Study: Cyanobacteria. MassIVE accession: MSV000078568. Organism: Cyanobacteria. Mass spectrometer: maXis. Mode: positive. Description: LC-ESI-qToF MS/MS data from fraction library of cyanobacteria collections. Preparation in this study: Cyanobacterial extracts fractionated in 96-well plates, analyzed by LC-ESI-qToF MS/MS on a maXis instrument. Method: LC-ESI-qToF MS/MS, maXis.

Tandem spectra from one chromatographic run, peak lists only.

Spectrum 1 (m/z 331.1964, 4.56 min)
253.1769 [100] | 246.1395 [28] | 329.1693 [28] | 290.1580 [26] | 260.0992 [22] | 296.9031 [22] | 243.1964 [20] | 219.1014 [19] | 254.1786 [19] | 184.8128 [19] | 255.0933 [19] | 273.1012 [19] | 271.1639 [18] | 320.1412 [18] | 329.0884 [18] | 238.7718 [18] | 258.9576 [18] | 197.1256 [17]

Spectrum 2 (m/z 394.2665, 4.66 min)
392.2734 [100] | 317.1648 [97] | 281.1651 [96] | 309.8640 [90] | 334.6750 [86] | 335.1667 [86] | 365.7626 [84] | 264.9195 [83] | 365.1817 [83] | 360.7135 [81] | 259.0753 [79] | 279.1961 [76] | 356.8717 [76] | 368.8793 [76] | 376.1861 [76] | 173.1347 [74] | 280.9015 [71] | 310.9020 [71]

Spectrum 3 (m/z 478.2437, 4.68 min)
476.2218 [100] | 476.2508 [58] | 391.8577 [52] | 400.4145 [50] | 284.1837 [50] | 394.0475 [46] | 266.0872 [46] | 223.0605 [45] | 360.1998 [44] | 363.9455 [44] | 401.8416 [44] | 347.1923 [43] | 146.0601 [42] | 109.0966 [41] | 415.2056 [40] | 472.7715 [40] | 416.1593 [39] | 211.0070 [38]

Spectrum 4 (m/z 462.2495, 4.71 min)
442.2553 [100] | 374.8910 [85] | 210.1958 [81] | 460.0403 [80] | 292.1037 [78] | 429.2549 [72] | 199.1398 [70] | 202.0774 [70] | 341.3578 [70] | 181.1188 [69] | 325.8968 [68] | 423.2613 [68] | 460.1175 [68] | 460.2624 [68] | 293.1967 [66] | 371.6723 [66] | 398.8794 [66] | 403.2921 [66]

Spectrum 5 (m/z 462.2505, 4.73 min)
460.2733 [100] | 146.0621 [93] | 433.2262 [87] | 329.1314 [67] | 317.2804 [56] | 249.1295 [55] | 445.2425 [49] | 187.0599 [48] | 208.1002 [47] | 211.0653 [47] | 253.1006 [47] | 289.7950 [47] | 363.8702 [47] | 411.2856 [47] | 457.4696 [47] | 234.7290 [46] | 344.2987 [46] | 429.2606 [45]

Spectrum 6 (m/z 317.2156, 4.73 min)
299.1987 [100] | 315.2522 [55] | 129.0414 [51] | 286.7434 [48] | 301.2019 [45] | 267.1211 [42] | 50.0308 [41] | 255.1217 [41] | 256.1369 [41] | 221.9327 [40] | 269.8509 [40] | 248.1127 [38] | 135.0773 [37] | 163.9701 [37] | 135.0518 [36] | 249.1201 [36] | 286.1000 [36] | 300.1803 [36]

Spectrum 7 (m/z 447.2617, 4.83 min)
258.0803 [100] | 315.1494 [100] | 293.1534 [94] | 426.7550 [91] | 309.1466 [85] | 363.6839 [83] | 177.7910 [82] | 288.0626 [82] | 347.2186 [80] | 199.1087 [78] | 167.1122 [77] | 221.0905 [77] | 389.8984 [77] | 165.0882 [75] | 266.2123 [75] | 370.8797 [75] | 214.0307 [74] | 323.1570 [74]

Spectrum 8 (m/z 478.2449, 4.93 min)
476.2180 [100] | 447.2391 [52] | 444.2755 [48] | 438.0292 [39] | 476.2890 [39] | 449.2336 [29] | 435.2634 [28] | 378.0228 [28] | 471.1161 [28] | 368.9832 [28] | 460.2152 [26] | 295.0638 [26] | 163.0817 [25] | 428.1898 [24] | 320.9105 [24] | 399.0183 [24] | 431.2094 [23] | 468.2001 [23]

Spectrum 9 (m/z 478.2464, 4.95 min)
476.2177 [100] | 462.2117 [79] | 449.2359 [77] | 447.2360 [71] | 463.2240 [70] | 428.1909 [68] | 467.1111 [65] | 227.0904 [55] | 430.1980 [53] | 446.2143 [53]

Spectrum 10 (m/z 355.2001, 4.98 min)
325.1797 [100] | 261.1822 [14] | 277.1755 [14] | 326.1822 [13] | 353.2607 [13] | 149.0557 [12] | 279.1931 [11] | 327.1801 [11] | 319.2183 [10] | 263.1537 [9] | 288.9232 [9] | 327.0650 [7] | 336.3341 [6] | 159.1103 [6] | 179.0618 [6] | 134.8736 [6] | 248.1029 [6] | 353.2993 [6]

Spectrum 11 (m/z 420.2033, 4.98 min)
418.2100 [100] | 180.0673 [42] | 224.9284 [31] | 358.0612 [31] | 350.8832 [30] | 306.2555 [28] | 375.1795 [28] | 273.8377 [26] | 145.0995 [25] | 209.0773 [25] | 278.2260 [24] | 311.1971 [23] | 368.8757 [22] | 339.1250 [22] | 402.2249 [22] | 156.0843 [21] | 217.1196 [21] | 280.0117 [21]

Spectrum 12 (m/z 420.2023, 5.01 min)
418.2138 [100] | 194.9043 [75] | 359.4301 [73] | 117.0667 [68] | 282.1343 [68] | 123.1125 [67] | 156.9137 [66] | 285.7331 [66] | 159.1180 [65] | 404.7962 [65] | 229.1212 [62] | 265.1403 [61] | 339.1841 [60] | 400.1801 [58] | 354.8673 [56] | 356.9815 [56] | 409.0160 [56] | 399.2251 [54]

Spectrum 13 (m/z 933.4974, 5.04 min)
478.2316 [100] | 480.2271 [45] | 479.2342 [38] | 481.2352 [10]

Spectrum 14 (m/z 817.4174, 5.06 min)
420.1893 [100] | 422.1876 [31] | 421.1889 [21] | 423.1894 [5] | 418.1933 [5]

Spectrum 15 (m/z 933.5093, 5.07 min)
478.2313 [100] | 480.2311 [40] | 479.2365 [31] | 540.2013 [11] | 304.0757 [7] | 226.7802 [6] | 426.8292 [6] | 409.1851 [6] | 537.2664 [6] | 681.3727 [6] | 475.2596 [6] | 745.5426 [5] | 481.2389 [5] | 447.2586 [5] | 477.8884 [5] | 587.2830 [5] | 279.1101 [5] | 436.8261 [5]

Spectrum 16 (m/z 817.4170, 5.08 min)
420.1897 [100] | 422.1866 [31] | 421.1931 [27] | 423.1914 [5]

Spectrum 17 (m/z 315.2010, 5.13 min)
313.2287 [100] | 167.0863 [70] | 275.1502 [57] | 300.8975 [56] | 168.0009 [54] | 302.1175 [54] | 308.2197 [53] | 278.9221 [52] | 279.1298 [51] | 109.0987 [50] | 121.0604 [50] | 293.0599 [50] | 66.9975 [48] | 147.1133 [48] | 256.1651 [48] | 266.9060 [48] | 271.2845 [48] | 105.8652 [47]

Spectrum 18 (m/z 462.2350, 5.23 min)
460.2218 [100] | 427.2188 [36] | 428.2258 [15] | 220.0507 [14] | 460.3047 [13] | 185.0139 [12] | 459.2530 [12] | 204.0303 [11] | 203.0461 [10] | 326.0762 [10] | 426.2220 [10] | 189.0277 [10] | 195.1823 [10] | 145.0613 [9] | 148.0395 [9] | 244.9810 [9] | 416.7163 [9] | 122.0632 [9]

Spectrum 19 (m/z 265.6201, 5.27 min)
257.1076 [100] | 263.1218 [60] | 237.9927 [54] | 262.1422 [50] | 248.1012 [46] | 119.0488 [44] | 147.0395 [44] | 155.1047 [42] | 169.1019 [41] | 189.1563 [41] | 201.1051 [41] | 110.9737 [40] | 142.1205 [40] | 192.1078 [40] | 218.0904 [40] | 217.1198 [39] | 247.7462 [39] | 95.0446 [39]

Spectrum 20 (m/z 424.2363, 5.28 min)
220.0515 [100] | 218.0539 [91] | 379.2210 [83] | 288.9135 [68] | 155.0244 [63] | 200.0462 [61] | 347.1979 [61] | 422.1867 [58] | 109.0985 [57] | 365.0554 [56] | 407.2588 [55] | 183.0160 [54] | 164.0672 [52] | 199.1199 [47] | 394.1979 [47] | 388.7201 [45] | 179.1051 [43] | 241.1021 [43]

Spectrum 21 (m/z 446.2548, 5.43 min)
239.1562 [100] | 405.2370 [88] | 272.1019 [81] | 109.1009 [79] | 212.0554 [73] | 443.7425 [73] | 291.1350 [71] | 343.4166 [71] | 391.3149 [68] | 404.6562 [68] | 235.1439 [67] | 424.1566 [67] | 233.0335 [66] | 320.2014 [66] | 258.1189 [64] | 427.3271 [64] | 184.0909 [63] | 344.2101 [63]

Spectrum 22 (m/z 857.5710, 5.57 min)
301.1728 [100] | 478.2300 [25] | 480.2307 [23] | 302.1739 [20] | 479.2335 [13] | 481.2302 [8] | 398.2628 [7] | 579.3576 [6] | 399.2658 [6]

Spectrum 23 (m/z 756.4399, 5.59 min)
478.2305 [100] | 301.1729 [98] | 480.2278 [46] | 479.2332 [27] | 302.1747 [15] | 481.2286 [8] | 752.3965 [5]

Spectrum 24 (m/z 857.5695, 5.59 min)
301.1728 [100] | 480.2296 [44] | 478.2328 [39] | 302.1756 [21] | 479.2318 [19] | 579.3583 [15] | 398.2674 [14] | 399.2644 [10] | 481.2283 [9] | 573.3535 [5]

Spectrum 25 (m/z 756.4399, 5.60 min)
478.2314 [100] | 301.1722 [77] | 480.2267 [33] | 302.1752 [17] | 479.2350 [17] | 481.2301 [7]

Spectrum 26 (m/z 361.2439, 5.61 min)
279.1911 [100] | 280.1960 [40] | 281.1935 [25] | 359.2285 [20] | 330.2367 [18] | 204.0084 [18] | 243.1110 [17] | 165.0880 [16] | 222.1310 [16] | 263.1208 [16] | 323.9192 [16] | 244.1185 [15] | 148.9926 [15] | 169.0364 [15] | 303.1770 [14] | 327.1441 [14] | 286.1365 [14] | 131.0681 [13]

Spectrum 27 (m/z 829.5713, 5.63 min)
573.3408 [100] | 574.3459 [64] | 301.1731 [36] | 579.3535 [22] | 575.3417 [13] | 478.2301 [9] | 551.3525 [4]

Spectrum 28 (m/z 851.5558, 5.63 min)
478.2284 [100] | 301.1706 [59] | 573.3433 [56] | 398.2637 [35] | 480.2314 [27] | 574.3431 [21] | 399.2683 [18] | 479.2338 [17] | 575.3398 [16] | 594.3694 [10] | 476.2545 [10] | 403.1684 [9] | 442.2477 [8] | 551.3574 [8] | 579.3620 [7] | 364.1958 [7] | 592.3907 [7] | 846.5229 [7]

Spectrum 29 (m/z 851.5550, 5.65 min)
478.2308 [100] | 573.3445 [95] | 301.1725 [78] | 398.2660 [61] | 480.2273 [50] | 574.3450 [33] | 302.1775 [26] | 479.2345 [22] | 593.3632 [17] | 595.3288 [16] | 575.3492 [12] | 846.5090 [12] | 338.1766 [11] | 476.2554 [11] | 597.3002 [10] | 437.2920 [10] | 579.3626 [10] | 845.5040 [10]

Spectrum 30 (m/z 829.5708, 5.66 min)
573.3414 [100] | 574.3437 [43] | 579.3572 [21] | 301.1726 [15] | 575.3444 [9]
